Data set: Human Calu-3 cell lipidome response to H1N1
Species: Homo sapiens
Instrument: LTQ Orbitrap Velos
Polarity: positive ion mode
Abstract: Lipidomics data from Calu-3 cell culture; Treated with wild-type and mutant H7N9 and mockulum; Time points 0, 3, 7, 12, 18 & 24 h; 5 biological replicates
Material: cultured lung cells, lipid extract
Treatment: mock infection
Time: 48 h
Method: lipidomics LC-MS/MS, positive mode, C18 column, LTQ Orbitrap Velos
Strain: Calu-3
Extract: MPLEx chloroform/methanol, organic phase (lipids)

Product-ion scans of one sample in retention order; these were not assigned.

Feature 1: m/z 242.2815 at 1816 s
mass_to_charge = [109.1069, 137.0910, 142.1155, 155.0776, 167.1616, 179.9995, 183.1585, 186.8407, 188.2271, 192.1715, 197.1030, 198.2326, 199.0996, 200.0023, 206.2441, 208.2036, 224.2582, 225.1877]
I = [3, 3, 14, 12, 5, 3, 11, 12, 11, 5, 5, 6, 8, 45, 14, 6, 100, 37]

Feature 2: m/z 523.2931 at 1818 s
mass_to_charge = [117.0173, 193.0309, 221.0504, 297.1377, 309.1320, 311.1953, 325.1642, 400.4714, 401.2016, 445.2478, 505.2065]
I = [12, 9, 12, 3, 8, 2, 44, 4, 100, 2, 6]

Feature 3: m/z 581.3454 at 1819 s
mass_to_charge = [147.1154, 180.8914, 184.0705, 185.0737, 189.1614, 239.0425, 295.1080, 337.0193, 393.0811, 469.1111, 490.3013, 509.2715, 525.1724, 564.3115]
I = [5, 2, 16, 2, 3, 7, 4, 37, 46, 23, 2, 5, 100, 2]

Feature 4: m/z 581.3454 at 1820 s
mass_to_charge = [184.0574, 469.2568, 483.3424, 493.4110, 496.1503, 497.3669, 509.4352, 510.3111, 519.4048, 521.2410, 523.2719, 525.2076, 526.1975, 545.8712, 562.5209, 563.4110, 564.5224, 565.2726]
I = [7, 5, 3, 3, 3, 2, 2, 2, 2, 8, 3, 100, 17, 5, 3, 27, 7, 2]

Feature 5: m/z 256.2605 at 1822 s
mass_to_charge = [138.0378, 140.0946, 140.9514, 141.9478, 153.1095, 167.1329, 167.9249, 185.0840, 196.0709, 196.9875, 199.1486, 202.1338, 214.1770, 220.1541, 221.1525, 228.0371, 238.1907, 239.0866]
I = [4, 7, 11, 9, 4, 4, 7, 9, 5, 11, 25, 11, 14, 24, 6, 14, 100, 53]

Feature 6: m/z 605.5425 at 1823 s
mass_to_charge = [184.9763, 265.1937, 281.3328, 442.4258, 475.4833, 499.2992, 500.3361, 518.2690, 524.8054, 527.2983, 531.3738, 545.3896, 547.3741, 549.5422, 561.3715, 569.3477, 587.2680, 588.5817]
I = [12, 75, 11, 17, 16, 18, 44, 19, 17, 14, 17, 26, 35, 24, 15, 29, 100, 22]

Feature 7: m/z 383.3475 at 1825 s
mass_to_charge = [95.0846, 109.0999, 127.1097, 137.1315, 149.1304, 151.1456, 247.2384, 318.8539, 327.0748, 327.1958, 365.2396, 365.3112]
I = [6, 100, 4, 3, 2, 2, 3, 2, 4, 2, 3, 5]

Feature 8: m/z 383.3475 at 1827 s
mass_to_charge = [109.0937, 127.0717, 155.0799, 217.1053, 239.2295, 271.2591, 281.1967, 303.1375, 323.2343, 325.0859, 327.2673, 348.8950, 365.3504, 366.2644]
I = [97, 47, 3, 4, 3, 5, 2, 2, 16, 5, 11, 2, 100, 9]

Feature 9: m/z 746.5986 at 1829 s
mass_to_charge = [183.9764, 339.3424, 408.3127, 547.3522, 561.6104, 605.5292, 661.4083, 683.3669, 686.5271, 688.6599, 703.4940, 710.4087, 728.4955, 729.5717]
I = [100, 3, 2, 8, 4, 32, 4, 2, 3, 4, 3, 4, 15, 6]

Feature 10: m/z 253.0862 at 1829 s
mass_to_charge = [95.0845, 98.9828, 108.9253, 109.1000, 116.9667, 123.1154, 126.9354, 132.9614, 137.1307, 150.9536, 168.9819, 193.0001, 195.0336, 196.1664, 211.0278, 229.9207, 235.2014, 239.9161]
I = [10, 9, 68, 12, 50, 9, 9, 25, 7, 16, 100, 14, 35, 7, 10, 58, 8, 19]

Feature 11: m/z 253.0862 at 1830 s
mass_to_charge = [137.1383, 151.1503, 165.1946, 169.0113, 177.2009, 179.1049, 193.0735, 195.0347, 196.1365, 197.1985, 207.1952, 208.2028, 209.1013, 210.9902, 217.1743, 225.2645, 235.2275, 236.1888]
I = [4, 6, 3, 13, 3, 3, 43, 91, 3, 8, 13, 3, 5, 60, 17, 6, 100, 5]

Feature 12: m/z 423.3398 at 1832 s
mass_to_charge = [177.1956, 227.0552, 245.2129, 259.3242, 303.2760, 311.2491, 327.2727, 328.8006, 339.2278, 363.1688, 365.2897, 367.2612, 379.2030, 380.0750, 387.3529, 405.3130, 406.3394, 414.9236]
I = [5, 5, 5, 5, 5, 6, 6, 5, 8, 19, 11, 8, 6, 5, 9, 100, 39, 28]

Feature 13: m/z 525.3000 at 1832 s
mass_to_charge = [91.0533, 92.0570, 104.1058, 105.1091, 117.0684, 118.0717, 119.0747, 184.0709, 185.0738, 194.1024, 239.0433, 337.0198, 355.9246, 413.0521, 469.1109]
I = [12, 4, 17, 2, 100, 59, 5, 16, 2, 2, 9, 2, 3, 5, 38]

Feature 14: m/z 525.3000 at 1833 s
mass_to_charge = [117.0656, 118.0462, 193.0324, 194.0287, 221.1563, 222.1281, 310.2306, 311.2002, 325.2395, 326.1607, 327.1288, 401.1850, 402.1910, 403.1997, 403.8285, 469.2346, 507.2379, 508.3922]
I = [9, 5, 4, 8, 6, 8, 6, 5, 10, 38, 30, 15, 58, 100, 5, 9, 14, 5]

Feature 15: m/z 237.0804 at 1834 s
mass_to_charge = [116.9667, 134.9769, 152.9872, 195.0335, 237.0803]
I = [80, 10, 3, 100, 7]

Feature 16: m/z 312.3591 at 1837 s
mass_to_charge = [253.8871, 277.2771, 295.2867, 312.3589]
I = [2, 1, 1, 100]

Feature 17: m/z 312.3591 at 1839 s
mass_to_charge = [109.0249, 113.1497, 186.1473, 193.1572, 228.2106, 234.1896, 236.1462, 242.1880, 252.9359, 267.2650, 267.9888, 270.2376, 271.2690, 277.2839, 290.1669, 294.3111, 295.2490, 295.8906]
I = [5, 5, 4, 6, 6, 7, 7, 3, 5, 8, 7, 6, 4, 48, 4, 58, 100, 10]

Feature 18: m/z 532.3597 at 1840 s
mass_to_charge = [371.3398, 392.2856, 409.4214, 413.5057, 417.2455, 426.3020, 456.2794, 471.3065, 472.4005, 473.4911, 478.6792, 487.2338, 489.2893, 497.4616, 514.3356, 515.3188, 523.9361, 524.5602]
I = [9, 9, 6, 9, 9, 9, 8, 67, 16, 24, 7, 19, 65, 11, 50, 100, 33, 7]

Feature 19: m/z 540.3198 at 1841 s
mass_to_charge = [201.1132, 283.1316, 327.2108, 331.3938, 381.8461, 438.2561, 453.2242, 464.4986, 482.4223, 495.7980, 502.9138, 505.2291, 507.1621, 521.6933, 522.6109, 523.3452, 524.1471, 531.9828]
I = [5, 3, 23, 4, 4, 4, 3, 3, 4, 6, 8, 3, 11, 5, 47, 100, 6, 27]

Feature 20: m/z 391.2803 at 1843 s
mass_to_charge = [71.0650, 113.1159, 148.9456, 166.9583, 251.0221, 261.0630, 279.0789, 331.1617, 373.3519]
I = [7, 28, 81, 18, 5, 30, 100, 2, 5]

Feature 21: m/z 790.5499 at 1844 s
mass_to_charge = [184.1127, 591.3514, 605.6345, 633.3639, 649.5845, 650.6309, 690.5826, 705.5457, 730.3722, 731.5629, 747.3279, 772.6583, 773.5952]
I = [3, 7, 100, 2, 2, 4, 5, 2, 5, 5, 3, 12, 6]

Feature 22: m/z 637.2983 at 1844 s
mass_to_charge = [147.1149, 337.0196, 393.0819, 469.1114, 525.1732, 581.2355, 637.2967]
I = [2, 11, 20, 7, 46, 100, 14]

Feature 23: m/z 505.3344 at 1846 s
mass_to_charge = [193.1039, 217.1273, 329.3528, 361.7625, 387.1690, 415.2873, 430.9485, 445.2639, 446.5385, 447.3976, 461.1011, 468.5393, 469.3839, 487.3947, 488.3669, 489.1042, 496.8644, 505.3377]
I = [8, 8, 7, 10, 10, 9, 9, 38, 11, 17, 7, 9, 13, 100, 99, 25, 52, 80]

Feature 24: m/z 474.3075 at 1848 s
mass_to_charge = [306.1214, 325.3061, 362.1834, 418.2007, 418.2471]
I = [15, 47, 100, 3, 25]

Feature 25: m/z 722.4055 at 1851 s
mass_to_charge = [184.0712, 191.1409, 213.1224, 532.2717, 722.4056]
I = [5, 2, 19, 49, 100]

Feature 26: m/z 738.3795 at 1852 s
mass_to_charge = [184.0709, 213.1214, 215.1026, 229.0960, 504.2037, 505.2058, 532.2281, 532.2833, 533.2372, 545.2413, 546.2453, 548.2442, 694.3355, 695.3400, 738.3785]
I = [2, 1, 1, 5, 1, 1, 1, 1, 1, 1, 2, 10, 6, 25, 100]

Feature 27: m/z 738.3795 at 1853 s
mass_to_charge = [229.0981, 532.2626, 545.3147, 546.4337, 547.5959, 548.3021, 549.2629, 640.4766, 680.5317, 681.4951, 682.4845, 694.3848, 695.3882, 696.5555, 720.2750]
I = [3, 3, 3, 3, 2, 76, 2, 2, 7, 3, 6, 79, 100, 2, 9]

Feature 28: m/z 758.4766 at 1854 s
mass_to_charge = [184.0194, 281.0760, 341.0764, 355.1872, 364.3038, 415.1993, 429.1518, 503.2356, 504.2112, 573.6125, 695.4171, 699.7439, 702.4180, 722.6401, 739.6534, 740.5785, 741.6295, 749.5879]
I = [100, 32, 5, 7, 8, 7, 23, 25, 6, 5, 7, 6, 7, 4, 7, 31, 11, 4]

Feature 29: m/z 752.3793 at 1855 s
mass_to_charge = [392.3499, 418.3874, 477.4448, 530.2960, 531.2708, 546.3174, 548.3112, 562.3202, 563.3530, 611.6351, 694.4559, 695.5055, 696.5057, 708.5259, 709.4637, 734.7589, 735.6198, 737.4650]
I = [3, 3, 6, 78, 2, 15, 4, 100, 7, 2, 8, 12, 6, 4, 12, 5, 3, 4]

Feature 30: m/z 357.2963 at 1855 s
mass_to_charge = [115.0376, 123.1149, 133.0483, 209.9127, 227.9226, 237.9171, 247.2408, 267.9644, 268.9913, 285.0073, 286.0067, 287.0031, 296.2859, 298.8427, 316.8541, 317.8568, 326.8493, 339.2621]
I = [68, 3, 3, 3, 15, 3, 4, 32, 3, 5, 4, 23, 3, 6, 100, 5, 26, 3]

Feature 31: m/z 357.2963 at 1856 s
mass_to_charge = [113.1432, 114.9721, 133.1013, 175.0679, 227.1068, 245.1072, 255.2802, 283.3308, 297.0947, 313.0034, 329.1613, 339.1925, 340.2724]
I = [8, 28, 21, 2, 19, 100, 3, 3, 3, 2, 2, 23, 9]

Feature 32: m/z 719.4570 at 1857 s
mass_to_charge = [135.0788, 136.0822, 149.0943, 184.0710, 185.0745, 191.1406, 192.1440, 193.1472, 719.4474]
I = [6, 3, 3, 100, 11, 56, 40, 8, 5]

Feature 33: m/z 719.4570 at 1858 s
mass_to_charge = [184.0585, 191.1405, 532.5820, 534.3007, 590.3495, 645.5337, 646.3928, 701.4700, 702.4481]
I = [6, 4, 2, 4, 3, 7, 23, 10, 100]

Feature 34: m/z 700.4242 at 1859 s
mass_to_charge = [159.9850, 184.0713, 190.0807, 191.1395, 192.1444, 208.2093, 219.1726, 225.1766, 264.0924, 287.0764, 337.2716, 396.2136, 482.2559, 483.2552, 532.2237, 700.4235]
I = [4, 31, 3, 9, 5, 4, 5, 4, 31, 3, 6, 3, 57, 8, 4, 100]

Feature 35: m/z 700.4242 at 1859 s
mass_to_charge = [149.1885, 184.0490, 191.1628, 410.2191, 452.3808, 482.2730, 508.4442, 512.3975, 532.1211, 557.8159, 580.4199, 588.3285, 615.2607, 640.6929, 643.1121, 644.3412, 682.5815, 683.7460]
I = [5, 6, 34, 26, 7, 52, 7, 6, 39, 7, 9, 18, 8, 7, 14, 100, 19, 6]

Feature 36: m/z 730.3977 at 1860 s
mass_to_charge = [135.0789, 149.0940, 151.0733, 163.1095, 165.0885, 177.1248, 179.1411, 184.0709, 185.1527, 189.1253, 191.1405, 205.1196, 207.1353, 339.2853, 367.3182, 496.2729, 524.2668, 730.3957]
I = [14, 4, 16, 3, 3, 15, 3, 100, 3, 4, 75, 40, 35, 12, 4, 6, 4, 5]

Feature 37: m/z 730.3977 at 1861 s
mass_to_charge = [183.9978, 292.2496, 496.3409, 510.3187, 511.4660, 524.4071, 540.3043, 562.2203, 628.3719, 645.2991, 646.6907, 657.5265, 669.8926, 674.3563, 695.2748, 698.3412, 712.5587, 713.5455]
I = [32, 11, 33, 14, 24, 35, 23, 11, 11, 30, 15, 12, 33, 100, 14, 11, 35, 28]

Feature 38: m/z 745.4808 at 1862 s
mass_to_charge = [184.0223, 191.1501, 325.1877, 410.2244, 508.4776, 532.2854, 554.3420, 555.3167, 587.5596, 588.3380, 604.5659, 644.3170, 685.0667, 686.5764, 700.4490, 727.6057, 728.5374, 730.6024]
I = [100, 51, 9, 32, 11, 30, 23, 54, 7, 20, 12, 64, 11, 11, 82, 21, 12, 7]

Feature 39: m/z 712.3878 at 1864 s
mass_to_charge = [312.3358, 329.3253, 452.1737, 520.3684, 522.3698, 593.8771, 600.5341, 652.6571, 655.6610, 656.4069, 666.4510, 667.7767, 670.2985, 676.8607, 682.9075, 684.4871, 690.0162, 694.5479]
I = [11, 10, 5, 5, 19, 5, 5, 7, 8, 22, 6, 8, 11, 7, 7, 100, 5, 10]

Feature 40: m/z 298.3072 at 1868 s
mass_to_charge = [152.0846, 167.9496, 215.0696, 219.1345, 223.2292, 237.2718, 238.0648, 239.2273, 240.1385, 244.2706, 245.1925, 252.2418, 255.1464, 256.1923, 256.8145, 263.1106, 270.1958, 281.3536]
I = [8, 7, 8, 9, 9, 12, 12, 12, 24, 17, 13, 23, 16, 8, 13, 11, 12, 100]

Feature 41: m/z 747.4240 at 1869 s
mass_to_charge = [184.1087, 185.0832, 329.1529, 330.2157, 463.3167, 464.3210, 466.5070, 491.3627, 563.6945, 607.8141, 649.7302, 650.7186, 690.5294, 705.5865, 717.3502, 729.6978, 730.6565, 731.5715]
I = [100, 6, 8, 4, 4, 7, 5, 7, 9, 8, 5, 8, 4, 5, 12, 20, 13, 5]

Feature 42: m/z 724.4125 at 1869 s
mass_to_charge = [191.1408, 192.1442, 213.1224, 214.1258, 215.1290, 532.2720, 533.2748, 534.2775, 724.4128]
I = [4, 2, 32, 17, 2, 29, 73, 26, 100]

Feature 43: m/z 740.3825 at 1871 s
mass_to_charge = [133.9571, 184.0714, 229.0954, 230.1001, 231.0948, 274.2140, 329.2456, 332.7133, 368.9435, 398.1196, 484.3402, 488.9174, 548.2422, 549.2469, 550.2433, 697.3472, 721.0120, 740.3810]
I = [1, 2, 6, 2, 1, 1, 1, 1, 1, 2, 1, 1, 4, 11, 6, 3, 1, 100]

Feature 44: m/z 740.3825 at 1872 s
mass_to_charge = [229.1364, 296.3647, 457.5283, 522.3451, 548.2228, 549.2656, 550.3447, 555.2797, 680.4626, 681.5547, 683.4080, 696.5480, 697.6658, 709.7590, 721.6553, 723.5625]
I = [6, 5, 4, 3, 35, 100, 55, 4, 6, 20, 6, 14, 11, 6, 8, 5]

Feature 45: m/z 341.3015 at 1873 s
mass_to_charge = [95.0845, 97.1001, 103.0742, 109.0999, 111.1156, 117.0897, 123.1154, 125.1310, 135.1153, 137.1308, 151.1462, 201.1823, 249.2544, 267.2649, 285.2754, 341.3008]
I = [10, 5, 1, 7, 3, 1, 4, 1, 1, 2, 1, 1, 1, 3, 11, 100]

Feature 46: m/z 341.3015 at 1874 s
mass_to_charge = [83.0882, 95.1102, 97.1321, 111.0735, 123.0308, 125.0671, 137.0599, 151.0920, 153.1542, 165.2090, 193.2072, 215.1283, 243.2526, 249.1515, 267.2218, 281.2066, 285.2697, 323.2526]
I = [5, 11, 16, 9, 11, 4, 12, 5, 3, 4, 3, 2, 2, 16, 49, 3, 100, 5]

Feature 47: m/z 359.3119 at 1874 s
mass_to_charge = [91.0533, 227.9220, 229.9209, 239.9176, 267.9644, 268.2960, 269.9627, 300.8419, 318.8523, 319.8532, 328.8479]
I = [3, 3, 8, 2, 8, 7, 21, 3, 100, 4, 26]

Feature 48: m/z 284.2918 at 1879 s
mass_to_charge = [128.9827, 156.1722, 191.0905, 193.0151, 193.9996, 207.2279, 209.8506, 223.0933, 224.2780, 226.0737, 236.7701, 238.2228, 240.0731, 242.2483, 246.2692, 248.1528, 266.1146, 267.1603]
I = [9, 11, 7, 10, 10, 10, 9, 14, 21, 18, 7, 29, 9, 54, 7, 10, 100, 83]

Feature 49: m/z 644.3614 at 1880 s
mass_to_charge = [360.9343, 524.6211, 527.6039, 541.1863, 543.4318, 544.6649, 559.3623, 583.5762, 585.2651, 586.0429, 586.7617, 598.5880, 600.3876, 602.4407, 612.3214, 621.8727, 626.5535, 627.6678]
I = [12, 13, 16, 11, 18, 18, 11, 13, 55, 13, 11, 16, 53, 29, 21, 42, 100, 29]

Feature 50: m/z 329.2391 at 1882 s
mass_to_charge = [136.9409, 187.1385, 189.2213, 194.9521, 203.1229, 204.1653, 209.0373, 225.1094, 250.8889, 252.8955, 255.0866, 261.0909, 269.1647, 271.0981, 273.1054, 297.2391, 311.1099, 312.1996]
I = [4, 7, 4, 4, 6, 5, 25, 7, 52, 100, 15, 7, 22, 11, 9, 5, 43, 12]

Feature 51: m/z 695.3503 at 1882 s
mass_to_charge = [95.8908, 135.0770, 146.9794, 184.0705, 210.9640, 213.1213, 217.8784, 239.1088, 329.2383, 329.9962, 343.2428, 471.5341, 504.1996, 505.2090, 505.3951, 532.2373, 533.2372, 571.4720]
I = [11, 12, 22, 100, 11, 23, 11, 11, 97, 11, 11, 11, 32, 53, 12, 31, 55, 12]

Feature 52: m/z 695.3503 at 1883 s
mass_to_charge = [184.2130, 329.2464, 330.3113, 410.2184, 438.2179, 468.3291, 505.3965, 552.8950, 559.6257, 563.3249, 571.6204, 597.5732, 624.7822, 635.2001, 635.8420, 637.5574, 677.2924, 678.3448]
I = [34, 46, 39, 34, 30, 69, 43, 35, 38, 40, 32, 44, 32, 100, 34, 83, 47, 44]

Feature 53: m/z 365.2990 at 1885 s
mass_to_charge = [95.0846, 107.0842, 109.1000, 121.0996, 123.1156, 133.0991, 135.1150, 157.0994, 159.1146, 185.0395, 197.1295, 203.0500, 211.1458, 224.9764, 225.1600, 266.2807, 267.2842, 307.2668]
I = [34, 11, 33, 12, 19, 11, 13, 100, 22, 32, 14, 79, 12, 11, 14, 28, 18, 12]

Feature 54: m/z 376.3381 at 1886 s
mass_to_charge = [101.9569, 104.9802, 105.0684, 149.0130, 171.9393, 183.9068, 185.9558, 215.9908, 228.2869, 228.9970, 262.7801, 271.2415, 272.9874, 321.0239, 346.8391, 352.8979, 358.2917, 362.8916]
I = [28, 26, 26, 46, 53, 23, 86, 45, 26, 47, 25, 35, 100, 73, 28, 91, 27, 44]

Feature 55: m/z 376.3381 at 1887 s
mass_to_charge = [151.1006, 166.9898, 216.0243, 244.0869, 249.0227, 255.2686, 271.0987, 288.0067, 313.2852, 318.0249, 318.6955, 332.2086, 334.1336, 340.2054, 341.0838, 344.2450, 358.2127, 359.2675]
I = [25, 17, 16, 27, 15, 34, 14, 63, 28, 75, 13, 58, 13, 29, 17, 42, 100, 52]

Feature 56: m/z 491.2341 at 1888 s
mass_to_charge = [207.9726, 208.9810, 223.9752, 224.9759, 263.2336, 487.2024, 488.2161, 489.2182, 491.2333]
I = [3, 5, 12, 100, 2, 12, 2, 40, 60]

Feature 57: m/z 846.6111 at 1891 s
mass_to_charge = [479.2796, 639.6167, 661.7177, 679.4602, 705.5614, 721.6006, 759.4926, 768.6298, 786.4719, 787.5452, 790.3806, 803.6554, 804.4789, 810.6847, 811.5795, 824.3568, 828.6191, 829.4873]
I = [4, 5, 100, 3, 4, 3, 13, 3, 8, 40, 3, 4, 3, 4, 6, 3, 36, 5]

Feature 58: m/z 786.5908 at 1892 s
mass_to_charge = [183.9998, 185.0017, 522.2870, 601.6882, 634.2894, 684.9348, 725.6587, 727.4871, 728.4625, 754.4871, 755.3900, 768.6788, 769.5554, 778.0349, 786.5945]
I = [100, 3, 2, 7, 2, 3, 2, 21, 2, 3, 2, 7, 4, 2, 28]

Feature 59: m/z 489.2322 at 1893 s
mass_to_charge = [95.0846, 97.1002, 109.1000, 121.0999, 123.1154, 133.0997, 205.9714, 206.9800, 222.9739, 223.9753, 224.9761, 263.2341, 485.2001, 486.2014, 487.2148, 489.2299]
I = [6, 5, 4, 2, 3, 3, 5, 4, 100, 17, 13, 2, 6, 8, 19, 23]

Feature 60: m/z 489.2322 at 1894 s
mass_to_charge = [263.3246, 377.0928, 401.0125, 429.3047, 431.4045, 433.2347, 444.3915, 445.3130, 446.3602, 447.2528, 453.4118, 470.4425, 471.4633, 472.3305, 480.7020, 485.3311, 486.3092, 487.2004]
I = [8, 5, 26, 7, 12, 18, 5, 14, 6, 5, 6, 23, 34, 15, 22, 15, 17, 100]

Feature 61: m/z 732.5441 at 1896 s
mass_to_charge = [184.0158, 447.4499, 547.3475, 591.4900, 620.3347, 672.5889, 673.5070, 674.5380, 676.4869, 714.5433]
I = [100, 2, 3, 3, 3, 3, 4, 3, 5, 12]

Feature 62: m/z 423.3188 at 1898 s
mass_to_charge = [311.1480, 363.1703, 365.1239, 367.2348, 381.1210, 382.2021, 405.2403, 406.1954, 414.7073]
I = [5, 2, 2, 21, 3, 100, 14, 6, 2]

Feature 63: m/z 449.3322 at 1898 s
mass_to_charge = [95.0839, 109.0746, 109.0993, 123.1139, 125.1640, 174.0813, 199.8683, 227.8488, 295.3151, 318.8563, 320.8517, 342.1228, 358.8952, 360.8940, 378.3823, 381.7267, 409.7823, 419.7779]
I = [11, 17, 15, 14, 11, 10, 10, 9, 26, 20, 15, 11, 16, 18, 10, 12, 100, 27]

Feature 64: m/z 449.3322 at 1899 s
mass_to_charge = [243.1006, 329.3440, 364.1341, 387.9570, 389.3523, 391.2748, 393.0871, 403.2599, 405.1894, 407.1397, 408.1635, 410.1815, 413.4442, 414.4552, 431.2362, 432.1564, 433.0854, 443.3420]
I = [20, 9, 6, 10, 14, 9, 42, 11, 7, 7, 6, 10, 7, 6, 100, 28, 7, 9]

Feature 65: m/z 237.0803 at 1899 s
mass_to_charge = [116.9667, 134.9770, 152.9873, 195.0337, 237.0808]
I = [78, 10, 3, 100, 7]

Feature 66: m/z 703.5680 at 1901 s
mass_to_charge = [184.0046, 365.2891, 467.4394, 485.3207, 504.3896, 560.8987, 605.4590, 613.6258, 627.5950, 643.5950, 647.3871, 659.1144, 660.2629, 668.4018, 681.4388, 685.5928, 686.4772, 687.1647]
I = [100, 10, 4, 10, 4, 8, 5, 3, 3, 7, 7, 4, 3, 3, 4, 33, 16, 4]

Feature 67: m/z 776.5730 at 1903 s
mass_to_charge = [183.9918, 184.9698, 327.2775, 485.2239, 496.3600, 504.3941, 522.4539, 591.6255, 600.6273, 645.0973, 656.2195, 717.5602, 730.7437, 733.9117, 744.3318, 746.2300, 758.5599, 759.5625]
I = [100, 7, 7, 8, 6, 8, 6, 92, 9, 8, 7, 31, 9, 11, 8, 13, 50, 8]

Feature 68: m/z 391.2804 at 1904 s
mass_to_charge = [71.1026, 113.0560, 148.9275, 167.0269, 251.1485, 261.0501, 279.1485, 331.2254, 350.2346, 373.2738, 374.3085]
I = [8, 55, 44, 10, 2, 100, 58, 3, 5, 11, 3]

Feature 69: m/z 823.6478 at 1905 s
mass_to_charge = [183.9798, 423.3168, 423.9304, 539.1274, 623.5164, 638.6888, 639.6288, 640.4950, 681.2125, 724.5664, 736.5396, 764.5022, 765.2491, 778.8241, 780.4489, 781.5662, 805.0907, 805.7717]
I = [3, 100, 4, 2, 2, 2, 3, 3, 3, 3, 2, 34, 7, 2, 4, 3, 4, 15]

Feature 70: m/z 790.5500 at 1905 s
mass_to_charge = [184.0663, 186.0550, 590.4946, 591.4399, 603.9615, 605.5343, 607.3104, 649.6177, 650.5547, 730.6870, 731.6328, 735.1248, 744.3859, 754.6342, 763.1610, 771.3469, 772.6368, 773.5009]
I = [13, 5, 5, 9, 3, 100, 3, 7, 8, 9, 47, 3, 3, 5, 3, 3, 19, 4]

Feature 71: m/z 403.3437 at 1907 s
mass_to_charge = [175.1320, 176.0952, 240.1707, 254.2923, 255.2810, 257.2636, 258.1281, 272.1941, 273.1750, 311.3488, 343.2789, 357.4257, 365.2625, 366.3279, 367.3482, 383.3575, 384.3322, 385.3346]
I = [4, 4, 3, 5, 3, 3, 4, 3, 5, 3, 4, 5, 7, 19, 59, 5, 33, 100]

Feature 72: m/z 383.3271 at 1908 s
mass_to_charge = [137.1618, 145.1542, 201.1391, 229.2002, 245.0456, 273.2398, 285.0307, 289.2615, 301.3047, 321.3293, 322.2488, 323.2627, 324.9432, 340.9921, 342.1538, 355.1006, 365.2093, 366.3643]
I = [16, 9, 13, 36, 5, 18, 11, 15, 8, 17, 17, 60, 13, 11, 87, 10, 100, 29]

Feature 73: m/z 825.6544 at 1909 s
mass_to_charge = [133.9539, 146.9795, 161.8567, 165.8838, 184.0708, 185.0741, 290.6813, 313.0482, 344.3921, 424.3215, 522.1979, 537.9143, 571.2719, 574.0709, 580.3697, 718.0681, 750.3401, 766.5774]
I = [5, 9, 6, 6, 100, 8, 5, 5, 5, 11, 5, 6, 6, 7, 6, 5, 7, 13]

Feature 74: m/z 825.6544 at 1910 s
mass_to_charge = [423.3082, 424.3312, 425.3182, 540.1774, 541.2543, 640.5917, 642.6247, 766.4429, 767.6400, 807.6843, 808.4514, 817.1151]
I = [50, 100, 58, 3, 4, 4, 2, 21, 4, 10, 3, 2]
